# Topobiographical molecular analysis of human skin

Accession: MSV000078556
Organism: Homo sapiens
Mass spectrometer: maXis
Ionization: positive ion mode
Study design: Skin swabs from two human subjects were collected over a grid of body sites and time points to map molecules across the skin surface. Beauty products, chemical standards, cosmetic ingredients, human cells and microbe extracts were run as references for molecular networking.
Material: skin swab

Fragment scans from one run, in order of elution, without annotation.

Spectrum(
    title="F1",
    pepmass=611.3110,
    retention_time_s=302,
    mass_to_charge=[365.1339, 366.1467, 609.3323, 515.3067, 211.0845, 245.1525, 371.7243, 609.3781, 254.2449, 315.2945, 355.0683, 125.0979, 133.0867, 167.0695, 197.1185, 221.1063, 223.1271, 265.1593, 343.2991, 469.4729, 185.1578, 221.1377, 227.1244, 411.2297, 169.1084, 193.0422, 195.0945, 401.2201],
    i=[999, 434, 405, 391, 376, 362, 362, 362, 347, 347, 347, 333, 333, 333, 333, 333, 333, 333, 333, 333, 318, 318, 318, 318, 304, 304, 304, 304]
)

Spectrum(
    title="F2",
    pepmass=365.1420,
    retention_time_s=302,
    mass_to_charge=[348.2506, 243.0951, 349.2567, 147.0488, 363.2563, 280.1925, 317.2037, 120.0836, 226.2096, 254.1458, 165.0625, 119.0596, 124.0748, 174.1219, 222.1274, 156.1226, 269.1890, 273.1372, 121.0370, 239.1476, 349.1968, 115.9884, 165.1247, 265.0169, 304.0226, 306.2383, 348.1046],
    i=[999, 383, 346, 336, 327, 271, 261, 252, 252, 233, 224, 215, 205, 205, 205, 196, 196, 196, 187, 187, 187, 177, 177, 177, 177, 177, 177]
)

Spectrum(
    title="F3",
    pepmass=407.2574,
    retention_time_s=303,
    mass_to_charge=[407.2536, 389.2423, 121.0391, 405.2561, 321.2568, 384.3450, 122.0480, 194.9785, 301.8011, 114.0863, 261.1377, 327.2210, 357.0567, 359.9402, 171.0972, 183.0941, 223.9238, 302.2192, 373.2400, 248.1407, 174.9335, 217.9456, 251.1879, 273.2457, 361.1671, 368.1527, 377.7475, 387.2152],
    i=[999, 182, 122, 61, 43, 40, 39, 39, 39, 35, 35, 35, 35, 35, 34, 34, 34, 34, 34, 32, 31, 31, 31, 31, 31, 31, 31, 31]
)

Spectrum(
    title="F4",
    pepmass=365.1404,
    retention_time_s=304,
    mass_to_charge=[349.2444, 348.2442, 341.7832, 147.0592, 363.2217, 285.1479, 250.1523, 251.1973, 292.1737, 291.1619, 139.0441, 294.1720, 310.0109, 327.2390, 363.3316, 243.1006, 350.2192],
    i=[999, 755, 612, 489, 489, 469, 449, 428, 428, 408, 387, 387, 387, 387, 387, 367, 367]
)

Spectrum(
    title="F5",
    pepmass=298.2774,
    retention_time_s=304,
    mass_to_charge=[280.2617, 257.2466, 281.2636, 163.0747, 282.2688, 239.2358, 137.1329, 135.1165, 105.0704, 164.0769, 101.0591, 239.1581, 250.2517, 279.2423, 123.1156, 258.2498, 150.1243, 116.1083, 127.1475, 140.1175, 165.0940, 167.1352, 141.1219, 246.1216, 259.0439, 121.0966, 166.1559, 181.0846],
    i=[999, 340, 242, 91, 86, 84, 79, 77, 61, 61, 60, 60, 58, 58, 56, 49, 47, 46, 42, 42, 42, 42, 40, 40, 40, 39, 39, 39]
)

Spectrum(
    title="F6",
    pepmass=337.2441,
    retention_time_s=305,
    mass_to_charge=[337.2411, 335.2228, 292.8640, 119.0444, 220.1023, 275.1650, 186.1032, 280.1408, 289.1840, 198.8922, 163.1100, 210.1274, 223.1449, 287.2264, 335.3066],
    i=[999, 394, 238, 229, 211, 211, 193, 193, 193, 183, 174, 174, 174, 174, 128]
)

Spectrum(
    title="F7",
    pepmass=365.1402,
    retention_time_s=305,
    mass_to_charge=[365.1349, 348.2495, 171.1310, 142.1037, 254.2599, 285.1411, 142.0753, 253.1389, 327.2677, 167.0361, 183.0779, 269.2183, 195.1083, 247.1676, 362.2030, 163.0694, 347.1890],
    i=[999, 142, 76, 66, 66, 66, 56, 56, 56, 54, 54, 54, 52, 52, 52, 49, 49]
)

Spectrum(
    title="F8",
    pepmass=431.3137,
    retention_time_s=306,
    mass_to_charge=[254.2465, 298.2706, 255.2480, 431.3095, 299.2789, 312.2501, 119.0873],
    i=[999, 465, 200, 112, 95, 63, 37]
)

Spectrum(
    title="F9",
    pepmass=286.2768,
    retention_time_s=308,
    mass_to_charge=[268.2621, 269.2648, 238.2526, 250.2503, 139.1086, 254.2423, 109.1007, 251.2620, 99.1129, 95.0864],
    i=[999, 230, 125, 121, 45, 41, 38, 38, 32, 31]
)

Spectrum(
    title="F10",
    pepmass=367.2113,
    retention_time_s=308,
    mass_to_charge=[365.1347, 367.2088, 147.0510, 349.2505, 365.2418, 317.7529, 205.0488, 281.1635, 107.0812, 183.1829, 165.0762, 329.2382, 335.2284, 351.2314, 122.0415, 129.0558, 223.1183, 261.2405, 275.2113, 309.9514, 348.2500, 351.2713],
    i=[999, 389, 115, 88, 82, 63, 60, 60, 57, 57, 55, 55, 55, 55, 52, 52, 52, 52, 52, 52, 49, 44]
)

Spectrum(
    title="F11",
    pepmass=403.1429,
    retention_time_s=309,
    mass_to_charge=[403.1376, 270.2410, 315.0522, 401.2611, 373.0876, 270.1717, 211.0227, 259.0598, 300.0319, 148.0542, 183.0274, 339.0367, 357.0641, 246.0904, 201.0943, 379.1165, 387.0547, 389.1031, 226.2165, 193.0118, 287.1658, 340.0468, 136.0479, 196.0332, 242.0650, 247.0864, 135.1196, 175.0755],
    i=[999, 178, 164, 127, 116, 113, 102, 102, 102, 89, 89, 86, 86, 83, 73, 73, 73, 73, 67, 65, 65, 65, 62, 62, 62, 62, 59, 59]
)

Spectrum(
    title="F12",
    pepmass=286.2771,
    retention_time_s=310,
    mass_to_charge=[268.2605, 250.2529, 238.2504, 269.2632, 177.1617, 149.1278, 145.1224, 229.2085, 121.0988, 139.1496, 245.1245, 135.1140, 139.1144, 144.0394, 231.0573, 244.9191, 270.2719, 254.1313, 136.1151, 209.1113, 267.1605, 125.0978, 137.1307, 171.1075, 97.0651, 163.1520, 217.1889, 95.0819],
    i=[999, 216, 207, 137, 123, 114, 108, 108, 91, 82, 76, 70, 70, 70, 70, 70, 70, 67, 64, 64, 64, 61, 61, 61, 58, 58, 58, 55]
)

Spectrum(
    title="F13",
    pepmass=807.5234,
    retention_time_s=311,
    mass_to_charge=[393.3071, 394.3093, 335.3018, 268.2626, 290.2454, 269.2639, 126.0518, 395.3095, 390.3011],
    i=[999, 350, 168, 124, 75, 60, 54, 52, 33]
)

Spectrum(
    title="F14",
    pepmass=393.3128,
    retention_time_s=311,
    mass_to_charge=[393.3073, 290.2451, 335.3031, 126.0524, 268.2620, 337.3099, 277.1837, 119.0835, 175.0991, 269.2704, 374.2814, 137.1283, 177.1095, 305.0633, 375.2706, 390.3118, 268.1851, 336.3079, 349.3126],
    i=[999, 174, 131, 51, 43, 37, 33, 29, 29, 28, 28, 26, 26, 26, 26, 26, 25, 20, 20]
)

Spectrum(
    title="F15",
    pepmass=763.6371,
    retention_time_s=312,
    mass_to_charge=[763.6268, 393.3077, 268.2639, 335.3003, 394.3079, 269.2683, 290.2461, 453.1705, 412.2421, 760.6062, 126.0497, 336.3085, 308.7029, 427.9340, 437.1952, 135.0802, 325.2781, 438.1945, 108.0462, 348.2996, 755.1002, 127.0578, 313.1747, 434.7304, 554.3122, 634.8980, 309.1397, 372.3221],
    i=[999, 677, 293, 278, 251, 136, 83, 68, 66, 66, 59, 53, 48, 48, 48, 46, 46, 46, 44, 44, 44, 42, 42, 42, 42, 42, 41, 41]
)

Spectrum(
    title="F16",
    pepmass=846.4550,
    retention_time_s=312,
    mass_to_charge=[415.2094, 119.0843, 416.2123, 432.2380, 437.1892, 135.0807, 393.3094, 268.2609, 371.3206, 417.2180, 438.1963, 107.0858, 136.0803, 433.2383, 147.0579, 254.2440, 129.0556, 281.1319, 91.0537, 843.5095, 269.2661, 384.1499, 108.0862, 355.2368, 356.7522],
    i=[999, 235, 201, 195, 180, 157, 105, 80, 67, 65, 59, 52, 49, 49, 46, 40, 39, 39, 38, 37, 35, 33, 32, 30, 30]
)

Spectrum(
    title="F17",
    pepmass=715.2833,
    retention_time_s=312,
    mass_to_charge=[177.0527, 145.0278, 178.0599, 268.2647, 149.0569, 203.1032, 299.3077, 117.0325, 137.0598, 327.1573, 295.1333, 371.3203, 712.4138, 300.3095, 353.0986, 233.1776, 135.0826, 169.0953, 297.2933, 128.0593, 171.1309, 713.4330, 713.6797, 247.0598, 285.1175, 309.9407, 331.1888, 481.2543],
    i=[999, 516, 268, 244, 223, 219, 198, 178, 169, 153, 145, 132, 132, 111, 111, 107, 99, 99, 99, 95, 95, 95, 95, 91, 91, 91, 91, 91]
)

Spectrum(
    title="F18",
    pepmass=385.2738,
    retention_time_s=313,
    mass_to_charge=[185.0907, 203.1014, 186.0934, 126.0784, 204.1065, 155.0789, 156.0803, 383.3620, 157.0953, 125.0911],
    i=[999, 499, 182, 140, 77, 72, 44, 40, 33, 32]
)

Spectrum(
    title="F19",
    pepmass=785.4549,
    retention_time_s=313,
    mass_to_charge=[437.1912, 268.2623, 438.1964, 371.3254, 372.3286, 439.1956, 254.2464, 269.2637, 303.1165, 255.2460],
    i=[999, 425, 360, 334, 76, 70, 56, 47, 42, 31]
)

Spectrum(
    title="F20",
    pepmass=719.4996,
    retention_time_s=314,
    mass_to_charge=[371.2388, 372.2426, 351.2945, 407.2475, 409.2177, 337.2316, 681.3784, 331.1780, 171.0243, 286.1760, 415.9846, 185.0912, 309.1887, 375.2065, 177.0090, 177.1625, 368.2310, 507.3044, 170.1518, 175.1044, 223.1508, 335.2084, 645.3356, 717.3629, 169.0230, 212.1177, 337.1008, 386.2766],
    i=[999, 169, 104, 101, 87, 82, 82, 76, 68, 68, 68, 65, 65, 65, 63, 63, 63, 63, 60, 60, 60, 60, 60, 60, 57, 57, 57, 57]
)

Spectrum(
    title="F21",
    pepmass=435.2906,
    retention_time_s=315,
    mass_to_charge=[121.0375, 417.2681, 119.0853, 418.2752, 230.2090, 293.1976, 121.0616, 133.0385, 196.0426, 121.1010, 300.2841, 323.2090, 419.3287, 420.2738, 432.2388, 136.0874, 161.0952, 196.1428, 342.2060, 376.7589, 400.1696, 107.0854, 120.0880, 131.0896, 133.0683, 255.2469, 265.1529, 298.2643],
    i=[999, 610, 431, 368, 305, 284, 252, 242, 242, 231, 231, 231, 231, 221, 221, 210, 210, 210, 210, 210, 210, 200, 200, 200, 200, 200, 200, 200]
)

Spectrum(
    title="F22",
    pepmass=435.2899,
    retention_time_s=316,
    mass_to_charge=[435.2849, 121.0402, 417.2763, 119.0832, 415.2593, 433.1613, 233.1019, 250.9894, 389.7310, 155.1058, 171.0920, 175.1098, 261.2084, 299.1854, 325.1851, 331.2144, 388.1939, 135.0827, 347.1706, 349.2482, 299.2746, 398.2159, 433.2962, 300.2793, 419.2750, 433.2050, 418.2844],
    i=[999, 170, 125, 104, 95, 95, 72, 69, 66, 63, 63, 63, 63, 60, 60, 60, 60, 57, 57, 57, 54, 51, 51, 48, 48, 48, 39]
)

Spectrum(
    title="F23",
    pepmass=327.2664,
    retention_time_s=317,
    mass_to_charge=[268.2629, 285.2764, 269.2684, 309.2535, 98.9823, 137.1051, 267.2614, 282.2780, 303.2886, 106.0510, 286.2800, 311.2584, 280.2674, 149.1359, 261.1570, 105.0705, 227.1634, 234.2263, 226.2131, 271.1400, 304.2897, 177.0912, 237.2238, 307.2691],
    i=[999, 202, 116, 102, 62, 51, 51, 48, 46, 43, 42, 40, 39, 36, 36, 34, 34, 34, 32, 32, 32, 31, 31, 31]
)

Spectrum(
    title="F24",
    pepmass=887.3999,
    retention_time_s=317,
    mass_to_charge=[887.3890, 884.4367, 883.4383, 867.4197, 155.0706, 601.2389, 619.3990, 885.4500, 217.1087, 390.9641, 694.6953, 885.4031, 389.1853, 399.2948, 343.1149, 740.9139, 839.4455, 883.0265, 883.9543, 121.1010, 127.0713, 597.0122, 599.2621, 738.8804, 156.0781, 162.0731, 313.1446, 476.2517],
    i=[999, 67, 53, 47, 42, 39, 34, 34, 32, 32, 32, 32, 30, 30, 28, 28, 28, 28, 28, 27, 27, 27, 27, 27, 25, 25, 25, 25]
)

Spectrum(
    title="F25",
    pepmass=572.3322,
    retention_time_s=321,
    mass_to_charge=[289.1421, 199.1695, 120.9565, 227.1271, 304.1942, 555.3679, 555.3149, 290.1522, 557.3268, 95.0812, 109.0985, 307.1507, 415.2440, 338.1938, 558.3494, 101.0600, 128.0569, 228.1307, 539.2819, 125.0956, 177.1332, 194.1097, 202.1663, 203.1257, 331.2390, 353.2047, 382.8415, 395.2407],
    i=[999, 192, 176, 141, 125, 125, 96, 93, 83, 80, 80, 80, 77, 67, 61, 59, 59, 59, 59, 56, 56, 56, 56, 56, 56, 56, 56, 56]
)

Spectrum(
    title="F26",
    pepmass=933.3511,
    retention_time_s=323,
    mass_to_charge=[619.2257, 620.2263, 469.0451, 371.0770, 451.0357, 470.0500, 637.2350, 285.0640, 389.0884, 267.0522, 621.2254, 160.9913, 309.0350, 345.0622, 149.0607, 197.0115, 249.0390, 453.0335, 390.0888, 622.2195, 471.0350, 624.2175, 179.0011, 311.1321, 452.0336, 638.2380, 337.1013, 187.0128],
    i=[999, 489, 468, 404, 253, 177, 162, 146, 144, 129, 120, 116, 100, 98, 97, 76, 76, 68, 65, 64, 58, 58, 55, 55, 55, 54, 49, 48]
)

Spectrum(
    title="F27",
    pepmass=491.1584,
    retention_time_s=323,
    mass_to_charge=[334.0946, 149.0571, 105.0333, 475.1007, 488.3285, 371.0787, 197.0121, 335.0986, 336.0885, 282.2765, 150.0589, 178.9983, 176.1043, 476.1168, 327.0573, 474.3183, 281.1931, 489.3291, 283.2807, 286.0884, 223.0230, 285.0594, 298.2801, 311.2405, 474.3509, 477.1084, 123.0758, 160.9865],
    i=[999, 280, 264, 199, 162, 114, 95, 67, 67, 64, 52, 52, 50, 50, 48, 46, 44, 44, 42, 42, 40, 40, 40, 40, 40, 40, 39, 39]
)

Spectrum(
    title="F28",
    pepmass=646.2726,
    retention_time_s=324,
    mass_to_charge=[337.1038, 149.0586, 315.1212, 150.0628, 105.0331, 316.1248],
    i=[999, 393, 175, 58, 53, 40]
)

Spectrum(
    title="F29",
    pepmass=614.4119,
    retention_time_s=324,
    mass_to_charge=[282.2774, 300.2870, 301.2904, 283.2797, 581.3305, 415.2323, 252.2698, 199.1702, 337.1037, 429.2411, 264.2690, 411.2289, 430.2644, 105.0316, 387.2606, 448.1520, 604.3940, 187.1078, 229.1842, 364.1388, 533.2782, 141.0887, 611.3474, 128.1177, 183.1315, 265.1785, 315.1128, 428.2422],
    i=[999, 748, 303, 185, 166, 137, 120, 103, 97, 94, 80, 80, 77, 66, 66, 66, 66, 63, 63, 63, 63, 60, 60, 57, 57, 57, 57, 57]
)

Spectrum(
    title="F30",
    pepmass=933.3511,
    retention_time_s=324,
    mass_to_charge=[619.2220, 469.0482, 451.0387, 620.2275, 345.0630, 215.0251, 249.0419, 371.0822, 267.0576, 149.0602, 637.2429, 316.3188, 452.0418, 337.1060, 623.2368, 625.2635, 364.1995, 285.0635, 309.0411, 335.2170, 831.4801, 125.0599, 178.9930, 223.0259, 268.0450, 397.2670, 625.2213, 197.0109],
    i=[999, 490, 297, 201, 189, 174, 174, 166, 162, 147, 147, 143, 135, 116, 108, 108, 93, 85, 81, 81, 81, 77, 77, 77, 77, 77, 77, 73]
)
